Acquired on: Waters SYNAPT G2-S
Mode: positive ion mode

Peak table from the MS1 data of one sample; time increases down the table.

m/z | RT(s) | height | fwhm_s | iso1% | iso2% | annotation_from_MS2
125.096 | 261 | 1.0e4 | 16 | - | - |
303.195 | 261 | 7.8e3 | 16 | - | - |
285.184 | 261 | 4.6e3 | 21 | - | - |
253.154 | 261 | 4.6e3 | 16 | - | - |
315.128 | 261 | 2.3e3 | 13 | - | - |
295.152 | 261 | 2.0e3 | 21 | - | - |
267.121 | 261 | 1.3e3 | 20 | - | - |
455.184 | 261 | 1.3e3 | 16 | - | - |
369.151 | 265 | 3.8e5 | 16 | 15 | - |
311.148 | 265 | 1.1e5 | 16 | 15 | 3 |
153.128 | 265 | 5.3e4 | 21 | - | - |
135.117 | 265 | 4.0e4 | 16 | 10 | - |
265.143 | 265 | 2.2e4 | 16 | - | - |
429.172 | 265 | 1.7e4 | 16 | - | - |
385.124 | 265 | 1.6e4 | 20 | - | - |
193.062 | 265 | 1.6e4 | 21 | - | - |
107.086 | 265 | 1.5e4 | 16 | - | - |
400.081 | 265 | 8.5e3 | 24 | - | - |
171.138 | 265 | 8.0e3 | 24 | - | - |
184.057 | 265 | 7.6e3 | 16 | - | - |
364.196 | 265 | 7.3e3 | 20 | - | - |
275.127 | 265 | 6.2e3 | 16 | - | - |
294.142 | 265 | 5.5e3 | 28 | - | - |
137.133 | 265 | 5.3e3 | 16 | - | - |
193.121 | 265 | 5.2e3 | 16 | 12 | - |
141.018 | 265 | 4.6e3 | 16 | - | - |
149.133 | 265 | 3.3e3 | 21 | - | - |
231.138 | 265 | 3.2e3 | 24 | - | - |
249.148 | 265 | 3.1e3 | 16 | - | - |
202.067 | 265 | 3.0e3 | 13 | - | - |
159.029 | 265 | 2.8e3 | 16 | - | - |
284.157 | 265 | 2.4e3 | 20 | - | - |
172.977 | 265 | 2.3e3 | 55 | - | - |
219.138 | 265 | 2.2e3 | 16 | - | - |
118.065 | 265 | 2.2e3 | 16 | - | - |
295.146 | 265 | 1.9e3 | 31 | - | - |
199.075 | 265 | 1.8e3 | 16 | - | - |
163.112 | 265 | 1.7e3 | 20 | - | - |
445.142 | 265 | 1.6e3 | 16 | - | - |
105.070 | 265 | 1.6e3 | 16 | - | - |
123.081 | 265 | 1.6e3 | 20 | - | - |
177.127 | 265 | 1.4e3 | 28 | - | - |
181.122 | 265 | 1.3e3 | 39 | - | - |
147.117 | 265 | 1.2e3 | 13 | - | - |
203.109 | 269 | 9.8e3 | 13 | - | - |
253.143 | 269 | 2.0e3 | 23 | - | - |
469.201 | 269 | 1.7e3 | 28 | - | - |
223.072 | 269 | 1.2e3 | 20 | - | - |
330.227 | 274 | 3.8e3 | 23 | - | - |
286.200 | 274 | 2.3e3 | 23 | - | - |
195.912 | 274 | 2.1e3 | 91 | - | - |
113.964 | 274 | 1.6e3 | 239 | - | - |
142.966 | 274 | 1.3e3 | 206 | - | - |
235.133 | 277 | 1.6e3 | 15 | - | - |
369.151 | 280 | 2.0e5 | 12 | 16 | - |
311.148 | 280 | 3.5e4 | 12 | - | - |
153.128 | 280 | 2.1e4 | 12 | - | - |
193.062 | 280 | 1.8e4 | 12 | 18 | - |
135.117 | 280 | 1.4e4 | 15 | - | - |
293.138 | 280 | 1.2e4 | 15 | - | - |
385.123 | 280 | 1.0e4 | 20 | - | - |
265.143 | 280 | 8.5e3 | 23 | - | - |
283.154 | 280 | 7.8e3 | 23 | - | - |
431.121 | 280 | 6.7e3 | 36 | 20 | - |
107.086 | 280 | 6.4e3 | 12 | - | - |
400.080 | 280 | 6.2e3 | 23 | - | - |
184.057 | 280 | 5.8e3 | 12 | - | - |
328.211 | 280 | 5.6e3 | 12 | - | - |
247.132 | 280 | 4.0e3 | 23 | - | - |
391.133 | 280 | 3.8e3 | 12 | 17 | - |
310.086 | 280 | 1.7e3 | 36 | - | - |
333.131 | 285 | 3.1e3 | 24 | - | - |
137.988 | 289 | 3.0e3 | 203 | - | - |
121.065 | 289 | 3.0e3 | 21 | - | - |
191.144 | 289 | 1.3e3 | 16 | - | - |
330.227 | 293 | 1.7e4 | 11 | - | - |
126.972 | 293 | 1.9e3 | 228 | - | - |
305.185 | 293 | 1.9e3 | 20 | 16 | - |
180.102 | 293 | 1.4e3 | 13 | - | - |
369.151 | 297 | 1.6e4 | 16 | 21 | - |
151.076 | 297 | 3.2e3 | 20 | - | - |
153.127 | 297 | 1.4e3 | 20 | - | - |
267.120 | 301 | 3.0e3 | 15 | - | - |
125.987 | 301 | 2.8e3 | 279 | 8 | - |
181.086 | 301 | 1.4e3 | 28 | - | - |
203.107 | 301 | 1.4e3 | 20 | - | - |
251.164 | 301 | 1.3e3 | 15 | - | - |
303.086 | 305 | 1.4e4 | 16 | 22 | - |
501.100 | 305 | 4.0e3 | 11 | 18 | - |
286.201 | 313 | 5.2e5 | 16 | 14 | - | C15H28NO4+
227.128 | 313 | 1.5e4 | 20 | - | - |
235.168 | 316 | 1.6e3 | 23 | - | - |
330.228 | 321 | 2.2e4 | 24 | - | - |
497.141 | 324 | 5.3e3 | 16 | - | - |
170.060 | 329 | 3.3e4 | 15 | - | - |
463.156 | 329 | 2.6e4 | 11 | - | - |
151.076 | 329 | 1.3e4 | 11 | - | - |
247.132 | 329 | 6.0e3 | 23 | - | - |
265.143 | 329 | 5.5e3 | 11 | - | - |
133.066 | 329 | 1.4e3 | 20 | - | - |
245.080 | 332 | 2.8e3 | 28 | - | - |
195.101 | 332 | 1.8e3 | 28 | - | - |
286.201 | 340 | 2.8e4 | 13 | 15 | - |
227.128 | 340 | 1.2e3 | 16 | - | - |
328.211 | 344 | 7.4e3 | 24 | 23 | - |
247.096 | 344 | 3.3e3 | 24 | - | - |
497.235 | 344 | 2.9e3 | 16 | - | - |
130.050 | 344 | 2.5e3 | 16 | - | - |
267.122 | 349 | 1.3e4 | 32 | - | - |
207.101 | 349 | 3.8e3 | 23 | - | - |
454.206 | 352 | 1.9e4 | 20 | - | - | C22H32NO9+
303.195 | 352 | 3.2e3 | 20 | - | - |
321.206 | 352 | 1.8e3 | 20 | - | - |
285.185 | 352 | 1.3e3 | 20 | - | - |
330.227 | 357 | 2.3e4 | 15 | - | - |
313.216 | 357 | 1.2e4 | 25 | - | - |
295.205 | 357 | 7.3e3 | 20 | - | - |
288.216 | 357 | 6.4e3 | 12 | - | - |
451.157 | 357 | 4.9e3 | 20 | - | - |
431.180 | 357 | 4.9e3 | 25 | - | - |
180.102 | 357 | 4.5e3 | 23 | - | - |
298.201 | 357 | 4.3e3 | 15 | - | - |
235.169 | 357 | 3.2e3 | 20 | - | - |
247.133 | 357 | 3.1e3 | 12 | - | - |
423.163 | 357 | 3.1e3 | 20 | - | - |
374.252 | 357 | 3.0e3 | 16 | - | - |
372.237 | 357 | 2.8e3 | 15 | - | - |
235.132 | 357 | 2.3e3 | 15 | - | - |
341.121 | 357 | 1.9e3 | 20 | - | - |
223.096 | 357 | 1.6e3 | 36 | - | - |
581.235 | 357 | 1.6e3 | 23 | - | - |
203.107 | 357 | 1.3e3 | 28 | - | - |
165.091 | 360 | 7.5e3 | 20 | - | - |
463.156 | 360 | 6.9e3 | 12 | - | - |
151.076 | 360 | 5.5e3 | 16 | - | - |
369.151 | 360 | 4.7e3 | 41 | - | - |
265.143 | 360 | 3.6e3 | 20 | - | - |
279.158 | 360 | 3.1e3 | 36 | - | - |
565.154 | 360 | 1.8e3 | 23 | - | - |
435.161 | 360 | 1.5e3 | 28 | - | - |
201.128 | 360 | 1.3e3 | 20 | - | - |
123.117 | 364 | 5.9e3 | 15 | - | - |
411.198 | 364 | 4.2e3 | 15 | - | - |
308.186 | 364 | 2.4e3 | 36 | - | - |
464.191 | 368 | 9.4e4 | 25 | 23 | - | C23H30NO9+
331.227 | 368 | 3.0e4 | 32 | 23 | - |
565.260 | 368 | 2.6e4 | 16 | 27 | - |
563.245 | 368 | 2.2e4 | 25 | - | - | C27H40NaO11+
329.211 | 368 | 1.7e4 | 20 | - | - |
163.076 | 368 | 1.4e4 | 28 | - | - |
349.236 | 368 | 1.0e4 | 20 | 20 | - |
507.257 | 368 | 9.2e3 | 25 | - | - |
525.268 | 368 | 7.3e3 | 20 | - | - |
115.055 | 368 | 5.7e3 | 16 | - | - |
291.118 | 368 | 4.7e3 | 20 | - | - |
119.086 | 368 | 4.6e3 | 16 | - | - |
131.086 | 368 | 3.5e3 | 16 | - | - |
117.070 | 368 | 3.0e3 | 28 | - | - |
317.211 | 368 | 2.2e3 | 16 | - | - |
105.070 | 368 | 2.0e3 | 25 | - | - |
324.180 | 368 | 1.8e3 | 20 | - | - |
455.189 | 368 | 1.7e3 | 23 | - | - |
107.086 | 368 | 1.4e3 | 40 | - | - |
300.217 | 372 | 1.1e5 | 12 | - | - |
289.216 | 372 | 2.6e3 | 28 | - | - |
187.148 | 372 | 1.4e3 | 45 | - | - |
219.138 | 372 | 1.3e3 | 33 | - | - |
457.203 | 377 | 1.3e4 | 21 | 18 | - |
411.162 | 377 | 7.3e3 | 17 | 16 | - |
318.210 | 377 | 4.5e3 | 20 | - | - |
437.178 | 377 | 4.5e3 | 17 | - | - |
223.169 | 377 | 4.4e3 | 17 | - | - |
195.138 | 377 | 3.2e3 | 17 | - | - |
399.200 | 377 | 2.6e3 | 20 | - | - |
549.264 | 377 | 2.1e3 | 36 | - | - |
229.124 | 377 | 2.1e3 | 20 | - | - |
333.243 | 377 | 1.9e3 | 25 | - | - |
133.101 | 377 | 1.8e3 | 20 | - | - |
527.281 | 377 | 1.8e3 | 17 | - | - |
205.158 | 377 | 1.7e3 | 33 | - | - |
109.102 | 377 | 1.5e3 | 40 | - | - |
409.145 | 377 | 1.4e3 | 21 | - | - |
310.201 | 380 | 2.3e6 | 13 | 16 | - |
251.128 | 380 | 3.9e4 | 32 | - | - |
365.120 | 380 | 2.5e4 | 17 | - | - |
288.159 | 380 | 1.8e4 | 20 | - | - |
121.101 | 380 | 1.2e4 | 17 | - | - |
358.258 | 380 | 1.1e4 | 17 | - | - |
149.096 | 380 | 1.0e4 | 17 | - | - |
505.240 | 380 | 1.0e4 | 17 | - | - |
271.205 | 380 | 7.8e3 | 40 | - | - |
167.106 | 380 | 6.2e3 | 20 | - | - |
165.091 | 380 | 5.3e3 | 17 | - | - |
253.194 | 380 | 5.1e3 | 17 | - | - |
477.173 | 380 | 4.8e3 | 13 | - | - |
255.210 | 380 | 4.7e3 | 28 | - | - |
490.262 | 380 | 3.5e3 | 17 | - | - |
199.021 | 380 | 3.0e3 | 45 | - | - |
245.154 | 380 | 2.8e3 | 17 | - | - |
273.220 | 380 | 2.4e3 | 17 | - | - |
